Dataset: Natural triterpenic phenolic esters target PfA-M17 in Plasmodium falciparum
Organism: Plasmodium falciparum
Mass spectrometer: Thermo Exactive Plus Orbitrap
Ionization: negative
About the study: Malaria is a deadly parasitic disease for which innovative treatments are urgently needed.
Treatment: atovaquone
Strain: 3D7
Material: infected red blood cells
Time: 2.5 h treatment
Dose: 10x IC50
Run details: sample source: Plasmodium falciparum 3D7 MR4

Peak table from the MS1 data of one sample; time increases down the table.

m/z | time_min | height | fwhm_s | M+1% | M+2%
96.970 | 3.40 | 8.0e5 | 7 | - | -
158.939 | 3.42 | 6.6e5 | 23 | - | -
160.935 | 3.43 | 6.0e5 | 3 | - | -
141.017 | 3.44 | 4.3e6 | 3 | - | -
133.033 | 3.44 | 8.8e5 | 3 | - | -
88.040 | 3.46 | 6.3e5 | 2 | - | -
250.093 | 3.49 | 6.9e5 | 14 | 10 | -
132.028 | 3.50 | 8.9e5 | 5 | - | -
115.004 | 3.50 | 7.0e5 | 4 | - | -
96.970 | 3.50 | 6.2e5 | 2 | - | -
160.935 | 3.51 | 8.1e5 | 6 | - | -
137.040 | 3.52 | 3.6e6 | 4 | - | -
130.088 | 3.52 | 6.9e5 | 5 | - | -
96.970 | 3.52 | 6.6e5 | 8 | - | -
137.040 | 3.54 | 3.2e6 | 4 | - | -
160.935 | 3.56 | 7.5e5 | 8 | - | -
214.033 | 3.57 | 2.0e6 | 35 | 7 | -
87.045 | 3.58 | 4.6e6 | 4 | - | -
88.040 | 3.58 | 1.7e6 | 7 | - | -
237.088 | 3.58 | 1.1e6 | 6 | 12 | -
158.939 | 3.59 | 5.7e5 | 8 | - | -
134.034 | 3.61 | 7.8e5 | 14 | - | -
87.045 | 3.65 | 4.5e6 | 6 | - | -
88.040 | 3.66 | 2.4e6 | 7 | - | -
88.040 | 3.68 | 2.1e6 | 2 | - | -
174.956 | 3.68 | 6.5e5 | 3 | - | -
133.033 | 3.69 | 4.5e6 | 4 | - | -
87.045 | 3.69 | 4.1e6 | 4 | - | -
134.034 | 3.69 | 9.8e5 | 9 | - | -
115.004 | 3.70 | 1.7e6 | 6 | - | -
88.040 | 3.74 | 2.7e6 | 4 | 4 | -
174.956 | 3.74 | 6.7e5 | 2 | - | -
87.045 | 3.75 | 4.5e6 | 10 | 4 | 2
231.955 | 3.75 | 7.2e5 | 22 | - | -
88.040 | 3.76 | 2.8e6 | 3 | 4 | -
115.004 | 3.77 | 1.8e6 | 2 | 5 | -
265.067 | 3.77 | 1.2e6 | 14 | 10 | -
114.020 | 3.77 | 6.3e5 | 11 | 5 | -
287.049 | 3.78 | 4.8e6 | 22 | 9 | -
292.060 | 3.78 | 8.6e5 | 22 | - | -
174.956 | 3.78 | 6.9e5 | 7 | - | -
171.041 | 3.83 | 2.3e6 | 10 | - | -
141.017 | 3.83 | 1.9e6 | 5 | - | -
87.045 | 3.88 | 4.3e6 | 3 | - | -
322.089 | 3.88 | 7.1e5 | 18 | 11 | -
171.041 | 3.91 | 4.7e6 | 7 | - | -
96.970 | 3.91 | 5.8e5 | 8 | - | -
87.045 | 3.93 | 4.6e6 | 2 | - | -
187.109 | 3.94 | 1.7e6 | 8 | 9 | -
137.041 | 3.95 | 1.7e6 | 5 | - | -
146.046 | 3.96 | 1.6e6 | 14 | - | -
160.935 | 3.96 | 6.8e5 | 5 | - | -
87.045 | 3.97 | 4.5e6 | 4 | - | -
189.051 | 3.97 | 3.7e6 | 16 | - | -
96.970 | 3.97 | 6.5e5 | 3 | - | -
160.935 | 3.99 | 7.2e5 | 4 | - | -
211.033 | 3.99 | 6.6e5 | 14 | - | -
171.041 | 4.00 | 4.6e6 | 6 | 7 | -
231.098 | 4.00 | 5.6e5 | 10 | 10 | -
158.939 | 4.01 | 6.1e5 | 10 | - | -
87.045 | 4.02 | 4.6e6 | 4 | - | -
160.935 | 4.02 | 6.7e5 | 2 | - | -
87.045 | 4.03 | 5.1e6 | 4 | - | -
119.035 | 4.05 | 5.8e5 | 18 | - | -
87.045 | 4.09 | 5.1e6 | 4 | - | -
158.939 | 4.10 | 5.7e5 | 2 | - | -
141.017 | 4.11 | 3.9e6 | 3 | - | -
87.045 | 4.13 | 5.1e6 | 2 | - | -
141.017 | 4.14 | 4.4e6 | 5 | - | -
246.073 | 4.14 | 2.7e6 | 23 | - | -
87.045 | 4.15 | 5.0e6 | 3 | - | -
228.062 | 4.17 | 7.7e5 | 23 | - | -
87.045 | 4.18 | 5.3e6 | 6 | - | -
146.046 | 4.18 | 1.2e6 | 2 | - | -
141.017 | 4.19 | 4.1e6 | 3 | - | -
341.146 | 4.21 | 1.4e6 | 7 | 16 | 1
174.956 | 4.21 | 6.0e5 | 74 | - | -
141.017 | 4.28 | 4.4e6 | 4 | - | -
116.928 | 4.28 | 2.4e6 | 7 | - | -
547.121 | 4.29 | 2.6e6 | 16 | - | -
219.077 | 4.29 | 6.3e5 | 7 | 12 | -
96.970 | 4.31 | 8.5e5 | 22 | - | -
487.100 | 4.31 | 5.1e5 | 13 | - | -
203.067 | 4.32 | 1.2e6 | 19 | - | -
116.929 | 4.37 | 2.2e6 | 3 | - | -
119.035 | 4.38 | 7.0e5 | 12 | - | -
360.116 | 4.41 | 6.9e5 | 23 | 14 | 2
87.045 | 4.42 | 4.9e6 | 3 | - | -
116.929 | 4.42 | 2.1e6 | 3 | - | -
119.035 | 4.43 | 6.4e5 | 3 | - | -
132.030 | 4.46 | 1.0e6 | 3 | - | -
87.045 | 4.47 | 4.8e6 | 4 | - | -
87.045 | 4.51 | 5.3e6 | 4 | - | -
116.928 | 4.52 | 2.4e6 | 5 | - | -
87.045 | 4.57 | 5.2e6 | 2 | - | -
141.017 | 4.57 | 4.0e6 | 4 | - | -
119.035 | 4.57 | 6.7e5 | 9 | - | -
116.928 | 4.61 | 2.5e6 | 12 | - | -
119.035 | 4.61 | 7.4e5 | 9 | - | -
132.030 | 4.61 | 7.2e5 | 7 | - | -
146.046 | 4.67 | 6.2e5 | 7 | - | -
96.970 | 4.68 | 7.3e5 | 2 | - | -
87.045 | 4.69 | 5.4e6 | 3 | - | -
231.098 | 4.69 | 1.6e6 | 16 | - | -
467.035 | 4.69 | 1.3e6 | 19 | 10 | 2
87.045 | 4.71 | 5.2e6 | 2 | - | -
233.078 | 4.74 | 1.1e6 | 27 | - | -
96.970 | 4.76 | 7.7e5 | 2 | - | -
116.929 | 4.78 | 2.4e6 | 4 | - | -
116.928 | 4.80 | 2.4e6 | 5 | - | -
119.035 | 4.80 | 7.3e5 | 15 | - | -
146.046 | 4.80 | 6.0e5 | 15 | - | -
141.017 | 4.81 | 4.5e6 | 4 | - | -
141.017 | 4.86 | 4.7e6 | 8 | - | -
87.045 | 4.88 | 5.3e6 | 3 | - | -
96.970 | 4.97 | 9.1e5 | 16 | - | -
116.928 | 4.98 | 2.2e6 | 11 | - | -
155.002 | 4.99 | 7.3e5 | 91 | - | -
141.017 | 5.04 | 5.1e6 | 4 | 5 | -
217.003 | 5.04 | 2.7e6 | 78 | - | -
290.099 | 5.04 | 1.5e6 | 17 | 12 | -
234.976 | 5.04 | 6.2e5 | 121 | - | -
287.889 | 5.04 | 5.5e5 | 76 | - | -
418.832 | 5.05 | 8.5e5 | 72 | - | -
232.975 | 5.05 | 7.4e5 | 122 | - | -
141.017 | 5.08 | 4.6e6 | 7 | - | -
179.056 | 5.08 | 2.9e6 | 7 | - | -
141.017 | 5.10 | 4.3e6 | 2 | - | -
116.929 | 5.10 | 2.0e6 | 4 | - | -
179.056 | 5.12 | 3.1e6 | 9 | 6 | 1
333.059 | 5.17 | 1.5e6 | 25 | - | -
272.089 | 5.26 | 2.2e6 | 21 | 11 | -
384.098 | 5.30 | 7.6e5 | 10 | 16 | 5
425.081 | 5.33 | 1.2e6 | 19 | - | -
135.030 | 5.38 | 6.3e5 | 4 | - | -
242.015 | 5.38 | 6.0e5 | 31 | - | -
277.054 | 5.41 | 1.4e6 | 17 | 9 | 2
258.038 | 5.43 | 3.8e6 | 30 | 7 | -
196.054 | 5.43 | 2.1e6 | 17 | 21 | 2
274.104 | 5.45 | 5.7e5 | 18 | - | -
135.030 | 5.50 | 4.5e6 | 5 | 4 | 1
475.125 | 5.51 | 7.4e5 | 11 | 15 | 4
135.030 | 5.52 | 4.6e6 | 4 | 4 | 1
105.019 | 5.55 | 6.2e5 | 7 | 4 | -
141.017 | 5.58 | 4.6e6 | 22 | - | -
174.956 | 5.58 | 5.6e5 | 44 | - | -
116.929 | 5.59 | 1.9e6 | 2 | - | -
176.056 | 5.61 | 1.1e6 | 6 | 8 | -
247.093 | 5.66 | 5.2e6 | 6 | 10 | 1
269.075 | 5.67 | 5.3e5 | 6 | 10 | -
272.054 | 5.72 | 7.8e5 | 22 | 9 | -
155.002 | 5.72 | 7.1e5 | 23 | - | -
155.002 | 5.77 | 7.0e5 | 12 | - | -
141.017 | 5.78 | 4.7e6 | 6 | - | -
267.072 | 5.83 | 2.0e6 | 13 | 10 | -
141.017 | 5.86 | 4.8e6 | 4 | - | -
249.978 | 5.86 | 1.0e6 | 122 | - | -
201.025 | 5.86 | 7.2e5 | 79 | 14 | 14
223.020 | 5.87 | 8.3e5 | 68 | 7 | -
438.236 | 5.87 | 7.0e5 | 25 | - | -
140.977 | 5.97 | 9.4e5 | 2 | - | -
178.972 | 5.98 | 3.7e6 | 5 | 2 | 1
160.935 | 5.98 | 9.4e5 | 4 | - | -
254.959 | 5.98 | 5.4e5 | 5 | 5 | -
216.928 | 5.99 | 2.7e6 | 5 | - | -
174.947 | 5.99 | 1.2e6 | 5 | - | -
116.928 | 6.00 | 3.0e6 | 7 | - | -
196.894 | 6.00 | 2.3e6 | 6 | - | -
314.905 | 6.00 | 2.0e6 | 6 | - | -
140.976 | 6.00 | 1.6e6 | 8 | - | -
141.092 | 6.00 | 5.8e5 | 133 | - | -
412.882 | 6.01 | 1.9e6 | 13 | - | -
510.859 | 6.01 | 9.6e5 | 18 | - | -
156.990 | 6.04 | 1.4e6 | 5 | - | -
158.925 | 6.05 | 5.3e5 | 3 | - | -
96.996 | 6.06 | 6.4e5 | 3 | - | -
96.963 | 6.06 | 5.7e5 | 3 | - | -
195.051 | 6.07 | 1.3e6 | 28 | - | -
160.936 | 6.08 | 6.8e5 | 5 | - | -
178.940 | 6.10 | 5.9e5 | 3 | - | -
194.950 | 6.11 | 1.8e6 | 7 | - | -
292.930 | 6.11 | 7.7e5 | 7 | - | -
196.894 | 6.12 | 2.3e6 | 4 | - | -
96.995 | 6.13 | 7.6e5 | 2 | - | -
292.914 | 6.13 | 7.0e5 | 6 | - | -
194.941 | 6.14 | 1.8e6 | 7 | - | -
156.990 | 6.15 | 2.4e6 | 8 | - | -
141.092 | 6.15 | 6.1e5 | 9 | - | -
140.976 | 6.16 | 2.0e6 | 9 | - | -
176.932 | 6.16 | 9.7e5 | 18 | - | -
176.932 | 6.17 | 8.1e5 | 8 | - | -
174.956 | 6.17 | 5.2e5 | 6 | - | -
116.928 | 6.17 | 3.5e6 | 9 | - | -
194.941 | 6.18 | 2.3e6 | 5 | - | -
158.925 | 6.19 | 1.1e6 | 5 | - | -
196.894 | 6.25 | 2.1e6 | 2 | - | -
194.941 | 6.25 | 1.5e6 | 2 | - | -
164.071 | 6.25 | 6.1e5 | 2 | - | -
156.990 | 6.26 | 3.3e6 | 6 | - | -
194.942 | 6.26 | 2.9e6 | 14 | - | -
